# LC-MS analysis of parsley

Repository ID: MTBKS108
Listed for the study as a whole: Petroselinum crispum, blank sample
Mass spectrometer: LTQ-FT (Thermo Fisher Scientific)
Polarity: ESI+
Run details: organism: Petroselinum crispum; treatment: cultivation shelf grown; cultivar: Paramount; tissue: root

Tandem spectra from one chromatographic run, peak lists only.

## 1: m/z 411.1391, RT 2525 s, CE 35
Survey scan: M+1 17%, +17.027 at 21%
#Ion m/z	norm. int. (%)
349.1783	4.8
375.1052	4.8
393.1767	100.0

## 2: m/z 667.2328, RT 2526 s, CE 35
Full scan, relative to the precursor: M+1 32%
#Ion m/z	norm. int. (%)
249.1171	41.0
287.0108	8.1
297.2965	5.4
363.3773	8.0
381.3005	9.1
394.2815	17.5
483.0842	6.0
502.4212	6.4
513.3793	22.7
523.9391	11.4
535.1035	18.4
538.4059	8.3
565.2274	8.8
591.4160	6.1
613.2697	7.4
617.1971	5.4
634.3835	100.0
635.5018	64.6
636.3195	6.5
648.3212	35.8
649.4447	19.6
650.4973	12.2

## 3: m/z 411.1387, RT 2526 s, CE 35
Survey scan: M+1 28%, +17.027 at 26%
#Ion m/z	norm. int. (%)
349.2449	6.2
375.3330	3.1
393.1897	100.0

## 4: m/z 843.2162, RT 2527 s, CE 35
#Ion m/z	norm. int. (%)
286.1255	10.4
301.1328	63.4
463.2556	76.4
505.1721	4.2
549.2405	89.6
595.2287	14.5
625.1060	3.5
681.1555	69.7
711.1797	100.0
714.2358	4.0
757.4463	5.7
798.5377	5.4
799.3945	5.2
803.1886	5.3
824.4922	3.2
825.3264	4.8

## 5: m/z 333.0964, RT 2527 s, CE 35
#Ion m/z	norm. int. (%)
127.0610	10.6
139.0529	4.8
154.9942	100.0
161.1013	14.0
177.1021	11.5
179.0950	3.0
195.0449	13.5
283.1064	8.8
315.1057	55.4

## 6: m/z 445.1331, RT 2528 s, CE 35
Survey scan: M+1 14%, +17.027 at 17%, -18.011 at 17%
#Ion m/z	norm. int. (%)
193.0273	4.4
197.0210	100.0
221.0885	10.3
230.8906	4.2
239.0157	22.9
263.0835	21.9
282.9266	4.1
286.8935	6.6
305.1282	17.7
370.9525	4.4
379.8514	5.3
380.7761	5.0
391.2558	9.3
398.2173	5.1
399.2715	4.5
407.2224	4.9
408.3575	4.6
409.2041	10.8
426.3368	24.5
427.2700	61.9
435.3738	12.9
436.2585	21.2

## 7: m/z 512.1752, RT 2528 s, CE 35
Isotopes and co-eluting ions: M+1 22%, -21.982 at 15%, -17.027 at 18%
#Ion m/z	norm. int. (%)
333.0939	100.0
365.2223	4.3
494.4359	6.2

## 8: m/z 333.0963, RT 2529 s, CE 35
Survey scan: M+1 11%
#Ion m/z	norm. int. (%)
127.0343	9.9
139.0389	4.7
154.9839	100.0
161.0905	15.9
177.0767	12.3
195.0806	14.5
283.1475	8.4
315.0692	53.4

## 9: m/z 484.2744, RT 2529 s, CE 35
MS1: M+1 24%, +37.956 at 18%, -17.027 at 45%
#Ion m/z	norm. int. (%)
184.0673	23.7
305.0777	15.9
333.1146	3.2
335.2048	12.5
353.3274	7.1
391.2098	3.8
396.2115	3.5
420.3933	3.1
422.2283	3.2
425.0166	4.4
437.5270	8.2
438.2245	4.7
439.3606	6.0
448.4763	14.6
466.2531	100.0
467.1939	31.4
474.4771	5.3
475.3805	4.9

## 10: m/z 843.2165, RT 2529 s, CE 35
#Ion m/z	norm. int. (%)
257.9062	3.3
286.2034	4.4
301.2030	54.7
427.4056	3.1
433.3190	3.3
463.1837	69.7
531.1558	5.4
549.2513	67.4
559.1266	3.3
595.2611	13.7
681.2758	75.0
711.2778	100.0
802.8506	5.3
824.3559	6.1
825.4138	4.5

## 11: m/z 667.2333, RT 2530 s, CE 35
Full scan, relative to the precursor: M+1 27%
#Ion m/z	norm. int. (%)
249.2692	13.2
286.1866	4.8
329.2450	3.3
369.3812	3.5
381.0842	8.0
487.2831	5.6
505.2023	3.1
513.2505	19.3
535.3013	5.8
554.5520	4.1
568.5118	4.1
591.5502	3.2
617.3475	4.2
618.4846	5.4
634.3994	100.0
635.3607	36.4
636.3726	4.2
648.3132	10.8
649.4025	21.1

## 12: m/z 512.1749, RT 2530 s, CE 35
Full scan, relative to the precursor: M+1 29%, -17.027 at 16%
#Ion m/z	norm. int. (%)
333.1196	100.0
365.2698	3.3
494.3702	3.1

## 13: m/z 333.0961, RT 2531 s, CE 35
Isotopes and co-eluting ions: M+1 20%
#Ion m/z	norm. int. (%)
127.0399	12.9
139.0826	5.1
154.9708	100.0
161.0186	17.2
177.0886	12.0
195.0364	13.3
283.1190	8.3
315.1843	56.1

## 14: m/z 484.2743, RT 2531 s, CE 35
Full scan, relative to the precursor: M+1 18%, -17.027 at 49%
#Ion m/z	norm. int. (%)
184.0966	19.6
275.2241	3.2
305.2057	15.5
317.1132	9.4
333.2224	8.9
334.0611	3.9
335.1932	21.7
349.4176	3.4
353.3310	17.5
385.1949	5.4
396.2433	7.7
406.3098	3.4
413.3011	3.5
437.9526	10.5
438.9829	3.1
440.4127	3.1
447.2258	3.5
448.3468	14.6
457.0793	3.0
466.3560	100.0
467.3757	49.2

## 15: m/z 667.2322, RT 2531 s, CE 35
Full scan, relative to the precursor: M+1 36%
#Ion m/z	norm. int. (%)
249.1566	25.8
287.0793	4.2
363.1805	10.6
380.9191	16.6
394.2526	10.0
399.7500	4.5
452.2482	3.2
490.4773	4.0
505.2218	6.5
513.2946	17.9
535.3327	8.5
538.5228	3.6
617.6100	5.3
618.4064	3.8
630.5657	4.9
631.4836	4.1
634.3444	100.0
635.3829	58.4
636.4196	7.0
648.4285	10.2
649.2839	19.2
650.2348	6.9

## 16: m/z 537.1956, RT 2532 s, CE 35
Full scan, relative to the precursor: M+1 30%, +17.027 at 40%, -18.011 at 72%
#Ion m/z	norm. int. (%)
269.1408	13.5
273.1254	10.9
289.3070	8.2
329.1851	40.2
347.2095	8.6
359.3654	8.1
361.1752	19.0
393.6972	14.0
398.3353	8.6
415.2698	22.5
416.1361	10.3
418.3521	8.6
424.1947	8.5
437.3718	8.4
439.4734	11.4
476.5827	11.4
490.9106	30.2
493.2304	14.6
501.0231	7.8
518.4818	13.5
519.2774	100.0
527.7258	36.8

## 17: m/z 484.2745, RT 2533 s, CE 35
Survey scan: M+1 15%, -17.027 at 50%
#Ion m/z	norm. int. (%)
184.0868	23.1
275.1353	5.2
304.0817	3.4
305.2219	19.3
317.1432	12.5
327.1493	3.7
335.2026	28.1
337.1301	3.4
353.2692	20.3
407.1736	4.7
409.1461	3.6
413.1297	3.9
418.2093	5.1
422.2781	3.9
423.7644	4.3
442.9181	3.4
448.3111	16.9
457.4890	9.6
463.2663	4.2
466.4206	100.0
467.4080	55.9
474.9949	7.5

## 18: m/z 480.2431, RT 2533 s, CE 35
#Ion m/z	norm. int. (%)
132.8783	10.9
151.0769	100.0
175.0997	15.4
280.2266	11.9
317.2852	11.4
330.9068	27.4
351.1326	15.3
390.3658	10.4
397.2231	18.6
399.3147	16.2
408.1778	19.1
418.2789	12.4
420.2918	16.7
431.8819	13.5
435.3913	29.9
436.3606	19.7
437.0458	17.1
443.8086	21.5
457.8048	24.4
462.2436	96.9
463.1994	37.3
471.4795	23.4

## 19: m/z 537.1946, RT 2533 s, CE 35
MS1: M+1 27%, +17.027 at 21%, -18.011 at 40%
#Ion m/z	norm. int. (%)
177.0237	8.2
235.1397	9.0
249.1884	13.9
289.2182	20.8
309.3398	10.3
317.1649	10.6
329.2467	78.4
361.3434	18.6
393.3049	8.7
405.3233	10.7
408.4348	11.3
419.3506	16.8
457.1904	9.7
461.4515	8.0
477.8655	10.4
491.2194	78.8
496.0220	27.3
499.2094	7.7
501.5686	13.4
518.6171	13.9
519.2633	100.0
522.0627	15.5

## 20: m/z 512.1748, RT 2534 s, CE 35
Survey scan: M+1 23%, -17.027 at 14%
#Ion m/z	norm. int. (%)
333.1174	52.4
334.1741	100.0
365.3223	8.9
366.3042	7.8
392.2146	4.9
494.4189	3.1
495.3260	11.1

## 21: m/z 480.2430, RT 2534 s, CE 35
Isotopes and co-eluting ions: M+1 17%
#Ion m/z	norm. int. (%)
151.0031	48.8
162.9871	12.3
169.1730	11.3
312.9958	21.9
331.0819	18.8
344.9633	13.0
351.1042	20.8
394.4353	15.8
406.9498	12.4
415.2166	16.1
416.3300	15.3
418.3391	15.3
419.9316	18.0
435.3454	11.9
436.0403	11.9
437.4157	21.9
452.2403	10.5
461.3951	18.7
462.2364	100.0
463.2750	64.3
470.9676	27.5
472.1200	26.8

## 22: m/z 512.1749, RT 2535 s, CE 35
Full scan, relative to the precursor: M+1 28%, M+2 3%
#Ion m/z	norm. int. (%)
333.1576	61.2
334.0859	100.0
365.2017	9.6
366.3370	4.6
392.3481	5.1
452.5294	3.2
477.1688	3.1
495.3752	10.6

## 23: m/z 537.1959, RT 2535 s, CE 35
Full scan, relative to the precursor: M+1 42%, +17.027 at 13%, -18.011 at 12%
#Ion m/z	norm. int. (%)
199.0668	8.3
289.3151	12.5
308.9657	16.7
329.2397	95.2
339.2639	7.7
356.3211	7.1
374.1573	17.5
398.3023	11.6
410.0281	6.9
412.3005	8.3
417.0883	12.6
448.9957	13.5
464.2899	9.1
472.1729	13.3
473.4200	6.6
477.8455	27.5
491.1994	39.3
501.3226	23.7
518.4830	7.4
519.3410	100.0
520.5313	10.2
527.9593	16.3

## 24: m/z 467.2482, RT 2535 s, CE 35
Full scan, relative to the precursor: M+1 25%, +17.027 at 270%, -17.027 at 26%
#Ion m/z	norm. int. (%)
274.8998	8.1
279.0853	7.9
286.1580	8.2
305.3035	10.0
320.0817	7.2
329.0271	11.3
345.3989	16.5
381.0060	9.2
385.2442	8.2
392.2051	10.1
402.6739	13.9
418.9510	13.6
421.1515	22.8
422.4583	14.5
423.2553	24.0
426.0046	7.2
431.4112	19.5
445.4933	7.2
448.6908	79.7
449.3511	100.0
457.8591	28.4
458.9958	7.6

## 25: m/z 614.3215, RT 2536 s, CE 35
#Ion m/z	norm. int. (%)
234.1917	65.8
247.0533	23.4
333.1900	31.9
366.3822	25.3
407.2336	24.0
424.7548	72.1
437.0641	52.5
449.2411	48.1
467.4230	28.4
484.1147	27.5
485.3556	70.1
493.1996	22.8
510.4295	24.9
551.1360	22.9
568.2031	25.3
569.3727	100.0
570.4274	53.2
577.1968	28.1
595.3725	40.9
596.2632	47.9
597.5042	23.8
604.6125	32.1

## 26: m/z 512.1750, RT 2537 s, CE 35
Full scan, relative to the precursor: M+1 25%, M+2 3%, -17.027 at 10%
#Ion m/z	norm. int. (%)
315.1264	3.0
333.1328	78.3
334.1185	100.0
365.2430	13.7
392.3085	3.3
494.4639	3.4
495.2700	10.1
496.0709	3.1

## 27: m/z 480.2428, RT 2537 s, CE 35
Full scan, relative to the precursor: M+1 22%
#Ion m/z	norm. int. (%)
151.0505	68.8
202.2343	12.9
258.9878	16.1
291.3262	19.2
295.0010	58.3
299.3179	21.8
330.7946	14.2
345.2820	14.3
350.1300	13.9
351.2179	42.3
356.0065	19.4
380.3097	19.1
390.4058	13.1
415.2010	28.2
426.4028	14.3
434.2965	25.2
444.6573	23.2
461.6738	60.2
462.4685	100.0
465.1461	16.7
471.0105	44.7
471.7741	21.2

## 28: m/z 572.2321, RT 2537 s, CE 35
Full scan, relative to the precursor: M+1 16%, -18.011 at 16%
#Ion m/z	norm. int. (%)
275.2337	5.2
308.1709	8.4
309.1653	4.0
329.2383	13.0
346.9940	7.0
392.2326	5.5
395.1283	5.4
425.1323	6.5
439.1965	3.7
443.3055	6.6
473.3690	4.6
490.9078	9.6
497.2791	4.4
508.9515	40.0
518.2175	4.1
526.1735	3.6
536.2224	21.3
537.0872	10.9
553.4916	14.6
554.4573	100.0
559.6940	6.4
563.2974	3.7

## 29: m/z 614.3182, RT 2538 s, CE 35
#Ion m/z	norm. int. (%)
234.1443	17.7
400.3890	15.1
431.1880	17.2
437.2320	51.1
464.4272	19.9
470.1746	11.9
478.3708	15.2
485.2747	17.4
519.9052	18.1
524.1978	12.3
533.1047	12.6
540.3063	15.3
570.3792	13.9
571.3644	30.3
578.3467	36.5
579.2573	16.0
579.9785	14.0
583.2886	13.6
586.5808	23.5
596.1466	100.0
597.2767	19.0
604.9504	20.6

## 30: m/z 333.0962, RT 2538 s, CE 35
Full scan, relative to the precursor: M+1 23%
#Ion m/z	norm. int. (%)
126.9688	10.5
139.0558	4.6
154.9371	100.0
156.0018	22.0
161.0413	13.5
162.1065	5.8
176.9740	12.2
178.0142	3.9
178.9524	3.7
195.0102	12.1
196.0699	4.1
283.0671	5.5
284.1253	5.6
315.1284	39.6
316.2131	32.9

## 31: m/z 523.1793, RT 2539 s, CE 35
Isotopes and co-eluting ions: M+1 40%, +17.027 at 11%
#Ion m/z	norm. int. (%)
257.2495	5.4
283.2756	8.4
315.0723	100.0
361.0721	12.2
376.9875	5.9
391.1329	7.2
432.5305	7.6
437.1007	12.0
441.3002	6.9
448.4430	8.9
458.7681	11.3
476.0760	10.9
476.9694	39.7
478.5130	6.2
479.3892	45.8
487.0356	11.1
498.5283	6.5
500.8094	6.8
504.4872	17.5
505.3835	82.0
506.3315	12.4
514.3235	15.1

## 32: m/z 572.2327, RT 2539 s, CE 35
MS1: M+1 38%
#Ion m/z	norm. int. (%)
264.9991	8.0
304.2800	7.1
308.1401	7.2
329.2002	28.5
335.2711	8.7
347.1935	5.3
395.3322	7.4
409.3168	5.4
410.1987	5.7
425.0941	10.2
433.4728	6.5
443.2124	5.0
490.8521	12.8
508.9293	58.3
517.6216	6.1
536.1423	8.3
536.8193	25.9
553.5251	28.6
554.3746	100.0
555.1878	16.1
560.4191	7.1
563.0432	6.4

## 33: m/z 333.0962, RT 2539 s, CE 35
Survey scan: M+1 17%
#Ion m/z	norm. int. (%)
126.9732	9.7
138.9893	4.6
154.9803	100.0
156.0216	22.8
161.0069	13.1
162.0680	4.7
176.9955	11.3
178.0735	5.7
179.1122	4.3
195.0026	11.4
196.0928	5.9
283.0658	5.6
284.1514	5.0
315.1079	40.0
316.1190	33.1

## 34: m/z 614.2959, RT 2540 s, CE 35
#Ion m/z	norm. int. (%)
406.8536	33.0
424.7342	79.5
431.5242	34.4
437.4870	57.4
438.7628	37.2
457.3466	39.4
466.4766	30.8
480.3660	40.9
485.3937	67.4
489.4849	33.2
533.1767	45.9
539.4620	50.6
548.8293	76.1
549.9102	74.1
551.0273	35.4
568.5113	41.1
569.3791	54.6
570.4791	51.4
578.3944	59.1
595.6802	100.0
596.5975	86.5
597.6463	31.8

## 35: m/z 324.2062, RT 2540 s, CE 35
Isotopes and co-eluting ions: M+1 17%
#Ion m/z	norm. int. (%)
268.1680	100.0

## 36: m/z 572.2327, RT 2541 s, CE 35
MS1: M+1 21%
#Ion m/z	norm. int. (%)
308.1651	4.8
329.1548	17.4
335.1855	10.0
378.9980	9.4
395.3938	6.4
407.3917	4.9
409.4414	5.4
425.3878	8.2
443.0638	18.2
491.2368	4.8
494.9466	5.6
508.8632	47.5
509.5304	4.7
510.5509	8.1
523.0797	4.7
536.7320	70.9
547.2689	5.1
550.9657	5.4
553.3204	15.2
554.2890	100.0
554.9904	19.8
563.0823	13.4

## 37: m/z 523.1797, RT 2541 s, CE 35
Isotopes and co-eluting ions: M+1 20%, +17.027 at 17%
#Ion m/z	norm. int. (%)
283.1523	11.7
303.2035	5.2
315.1864	100.0
343.3172	4.4
348.3304	5.1
361.4013	6.5
372.9789	5.6
407.0770	4.0
416.1196	3.4
445.3473	3.9
447.8714	3.4
458.3279	22.9
462.5457	6.4
475.5352	6.8
476.3459	7.4
477.1274	23.1
478.7936	5.7
479.4401	16.5
487.2546	12.9
493.2620	6.0
504.4722	18.5
505.3337	28.3

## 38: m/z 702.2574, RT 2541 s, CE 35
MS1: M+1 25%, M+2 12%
#Ion m/z	norm. int. (%)
283.1852	8.4
315.2045	55.7
477.1608	17.7
521.4533	10.4
522.7169	100.0
525.6714	9.0
539.3266	9.3
542.4708	9.9
569.4082	9.2
572.5097	11.1
592.6397	9.8
594.0881	8.8
604.3085	7.8
612.6854	10.0
639.2634	8.9
647.2593	11.7
657.6512	10.9
665.5770	14.2
666.2668	8.4
680.0104	11.8
683.4108	34.3
684.2701	31.7

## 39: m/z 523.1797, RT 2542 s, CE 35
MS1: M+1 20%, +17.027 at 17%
#Ion m/z	norm. int. (%)
240.2375	7.2
308.1674	3.3
316.1708	4.5
370.7217	8.1
408.1970	10.8
418.1231	5.7
441.9821	8.0
450.8530	66.8
459.7417	100.0
460.3834	8.2
478.0213	3.5
479.2885	3.8
483.2458	4.3
486.7699	24.0
506.3674	9.4

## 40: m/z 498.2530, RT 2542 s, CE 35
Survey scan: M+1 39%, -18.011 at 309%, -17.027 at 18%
#Ion m/z	norm. int. (%)
168.9820	4.7
187.1388	3.9
215.1713	4.0
233.1827	3.7
299.0432	6.3
319.2076	4.4
348.3228	8.9
349.1305	4.8
382.3023	7.6
396.2441	16.8
412.3249	13.4
417.2675	5.1
418.0491	3.4
424.3299	4.0
436.4438	5.2
454.2531	5.4
462.3623	32.4
463.1390	5.0
479.4879	19.2
480.4043	100.0
481.3977	11.9
489.1781	8.0

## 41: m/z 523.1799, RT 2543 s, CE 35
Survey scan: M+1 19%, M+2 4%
#Ion m/z	norm. int. (%)
273.1917	5.1
283.2010	12.7
289.1469	3.3
299.1840	4.1
314.0285	4.5
315.1039	100.0
322.3984	3.4
356.2907	4.0
358.1628	7.6
373.3234	4.0
391.3127	4.3
394.1653	6.1
420.6862	3.1
432.2773	3.5
477.0517	41.2
478.7845	6.2
479.4661	25.4
485.2151	4.2
487.0942	7.0
504.1601	11.7
505.3025	32.3
514.7778	4.6

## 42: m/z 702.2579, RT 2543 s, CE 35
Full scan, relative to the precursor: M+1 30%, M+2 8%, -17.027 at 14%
#Ion m/z	norm. int. (%)
260.3126	7.6
283.1953	14.1
315.1147	75.1
429.2496	12.5
458.4698	7.1
476.3239	21.3
477.3049	13.8
507.4818	7.3
522.6161	100.0
528.4218	12.4
573.5045	6.9
581.4425	8.0
590.9337	8.3
608.3939	6.8
626.3705	7.7
630.3661	8.1
657.5541	26.8
658.7310	7.9
665.7497	19.2
676.6931	9.5
683.7061	27.0
684.5869	25.2

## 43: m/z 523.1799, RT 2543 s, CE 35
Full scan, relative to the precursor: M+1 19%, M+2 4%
#Ion m/z	norm. int. (%)
240.2458	3.2
315.3326	4.4
316.1636	3.6
370.7664	7.2
408.2402	17.5
418.2818	5.3
441.8192	6.7
450.7918	61.4
459.8042	100.0
478.0916	4.2
484.2750	3.1
486.9349	23.3
506.4501	10.2
515.4044	8.7

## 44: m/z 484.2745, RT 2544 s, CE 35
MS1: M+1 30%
#Ion m/z	norm. int. (%)
335.2048	7.6
420.4023	4.7
448.3327	11.1
449.2971	4.8
466.4058	100.0
467.3834	40.5

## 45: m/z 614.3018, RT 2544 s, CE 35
#Ion m/z	norm. int. (%)
324.3530	16.5
373.2880	14.3
424.9173	16.7
437.3051	36.8
452.3427	19.1
467.4152	18.5
480.7719	15.2
485.2792	69.6
493.0512	20.7
533.9676	23.5
538.0294	14.8
544.2725	14.1
549.7851	38.9
551.1998	27.6
553.4792	18.9
561.3453	18.8
569.5728	24.2
577.4955	26.8
578.5318	56.2
595.4921	100.0
596.3250	89.6
597.5505	29.9

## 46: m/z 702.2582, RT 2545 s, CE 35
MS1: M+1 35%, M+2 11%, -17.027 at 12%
#Ion m/z	norm. int. (%)
282.9814	14.8
315.1234	73.1
445.3345	8.5
451.4630	5.6
458.3848	8.0
477.0473	51.5
508.9539	6.7
522.7518	100.0
526.4214	9.0
536.2927	13.5
554.4013	6.5
570.2403	9.2
572.3985	9.3
615.3530	8.6
626.2847	14.6
627.7569	7.5
639.8488	18.2
657.4301	13.7
658.4629	10.4
683.6015	18.6
684.5176	9.3
693.2603	12.1

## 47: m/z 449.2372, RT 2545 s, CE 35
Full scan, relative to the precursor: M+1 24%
#Ion m/z	norm. int. (%)
215.0924	11.1
233.1916	21.2
251.1410	23.0
269.0963	45.8
287.2414	100.0
309.3027	13.5
311.0682	10.2
317.1861	11.7
318.1975	14.3
337.2865	16.8
338.0746	11.5
355.3613	14.2
375.8330	20.8
383.9777	12.6
385.1081	19.3
395.2274	20.8
405.3783	17.6
413.2216	17.6
430.4973	47.9
431.3065	92.0
432.1432	17.0
439.3080	22.7

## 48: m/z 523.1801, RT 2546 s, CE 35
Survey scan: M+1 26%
#Ion m/z	norm. int. (%)
240.1902	4.0
316.2526	3.5
370.6750	10.0
408.2704	15.1
418.2752	4.3
441.9099	4.5
450.8529	62.2
459.7404	100.0
478.1403	4.8
483.1057	3.1
486.7341	21.5
487.4394	3.5
506.3990	8.4
515.2710	9.3

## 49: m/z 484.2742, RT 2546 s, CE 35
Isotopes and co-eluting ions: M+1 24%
#Ion m/z	norm. int. (%)
420.3696	4.1
448.4014	12.2
449.3755	4.8
466.3868	100.0
467.3979	34.9

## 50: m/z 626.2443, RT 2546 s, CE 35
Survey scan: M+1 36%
#Ion m/z	norm. int. (%)
261.0757	43.4
282.2088	7.8
286.2515	4.9
294.1902	6.2
300.2767	4.9
312.1624	24.6
330.2048	100.0
361.2538	3.5
379.2499	6.3
397.2166	10.0
442.2714	46.7
511.3851	85.3
539.3059	8.3
551.2213	6.0
590.3253	4.7
607.3020	3.9
608.3073	15.1
609.4310	9.2

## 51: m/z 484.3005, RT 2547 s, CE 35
#Ion m/z	norm. int. (%)
420.3956	4.7
422.3855	3.3
448.3572	14.4
466.3636	100.0

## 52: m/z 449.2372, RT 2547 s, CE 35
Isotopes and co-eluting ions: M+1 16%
#Ion m/z	norm. int. (%)
233.2585	16.2
251.2732	25.1
269.1203	39.1
287.1320	91.7
293.2968	10.2
319.3451	11.9
337.1389	12.0
355.2566	9.8
357.2896	11.0
371.3626	9.8
375.3999	13.4
395.3898	16.1
402.4915	14.2
403.3033	17.6
405.3260	10.1
413.3416	27.6
419.2128	9.5
430.2575	28.6
431.2345	100.0
432.3813	15.5
439.2255	17.1
440.6932	13.2

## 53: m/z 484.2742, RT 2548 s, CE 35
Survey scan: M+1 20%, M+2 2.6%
#Ion m/z	norm. int. (%)
420.4046	4.1
448.4003	11.2
449.4784	3.8
466.3923	100.0
467.4050	32.2

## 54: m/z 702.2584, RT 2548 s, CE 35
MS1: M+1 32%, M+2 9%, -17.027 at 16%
#Ion m/z	norm. int. (%)
315.1701	88.2
316.2828	14.0
475.6518	9.3
476.3403	10.8
477.4249	22.2
478.3251	8.6
522.1367	42.5
522.9098	100.0
523.8298	16.5
533.0674	11.2
537.1605	8.0
573.3342	20.4
626.2679	8.6
640.2850	9.7
641.5944	18.0
642.4920	27.5
644.6553	8.4
657.8130	13.4
659.3978	8.1
666.4746	9.0
684.3104	13.7
685.2886	42.5

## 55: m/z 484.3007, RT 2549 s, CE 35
#Ion m/z	norm. int. (%)
420.4166	6.2
448.3956	13.8
466.4312	100.0

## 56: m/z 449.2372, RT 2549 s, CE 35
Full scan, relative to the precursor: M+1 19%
#Ion m/z	norm. int. (%)
233.2042	23.4
251.2111	33.8
269.1080	37.0
287.0923	100.0
325.0703	14.8
372.9909	11.5
374.0788	10.6
374.9176	25.3
376.1933	15.1
384.6528	24.8
402.2386	23.4
403.2405	20.2
404.3691	18.9
405.4273	15.5
411.1554	12.9
412.3033	16.0
413.3404	19.0
430.3191	64.6
431.2071	98.7
432.0542	34.5
439.5238	48.8
440.5263	11.7

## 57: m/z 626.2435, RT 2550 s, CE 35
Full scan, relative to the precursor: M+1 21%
#Ion m/z	norm. int. (%)
233.0855	3.6
261.1031	43.3
282.2708	10.4
286.2490	5.4
294.2494	5.0
300.3114	5.2
312.2241	27.4
330.2043	100.0
379.0810	6.2
385.1820	3.2
397.2917	11.6
414.1544	3.2
442.1785	60.3
449.3300	3.2
511.3146	99.1
539.4899	12.9
551.2637	13.1
581.3308	6.2
590.3266	7.3
607.1887	5.0
608.2798	19.7
609.4879	8.3

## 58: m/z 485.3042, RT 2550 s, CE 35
#Ion m/z	norm. int. (%)
420.4182	4.3
448.4068	11.5
449.4759	3.0
466.3991	100.0
467.4296	33.8

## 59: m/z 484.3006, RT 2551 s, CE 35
#Ion m/z	norm. int. (%)
420.3892	5.0
448.3887	12.3
466.4141	100.0

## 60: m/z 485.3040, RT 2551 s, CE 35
#Ion m/z	norm. int. (%)
420.3913	3.8
448.3938	11.2
449.3972	4.7
466.4117	100.0
467.4160	33.8

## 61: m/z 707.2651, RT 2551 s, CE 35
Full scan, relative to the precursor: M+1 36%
#Ion m/z	norm. int. (%)
249.1359	100.0
319.1494	5.4
332.3658	4.9
363.2234	19.0
381.0047	37.4
395.3438	4.4
407.2601	4.4
507.4654	3.6
512.3303	3.6
525.4196	5.4
543.2126	39.7
544.2775	13.0
545.3235	74.2
546.3338	5.7
568.6234	3.9
619.4965	4.4
640.6940	6.8
657.4841	15.1
669.8710	4.8
676.3870	20.0
688.3521	18.8
689.3702	18.8

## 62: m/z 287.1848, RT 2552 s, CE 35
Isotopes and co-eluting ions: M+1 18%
#Ion m/z	norm. int. (%)
85.0593	7.3
95.0878	6.4
99.0539	10.4
122.9591	7.4
135.0324	9.0
137.0100	6.9
149.1067	8.4
152.9623	10.0
161.0378	15.1
179.0691	14.5
187.1687	7.7
189.1416	15.6
197.0068	24.8
203.0717	39.2
215.0224	9.8
221.1283	16.2
225.0244	10.4
233.2119	32.9
239.2444	22.7
251.1620	76.6
259.1326	7.2
269.1833	100.0

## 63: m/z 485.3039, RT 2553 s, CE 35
#Ion m/z	norm. int. (%)
420.4291	3.9
448.3941	11.1
449.4853	4.2
466.4507	100.0
467.4393	30.9
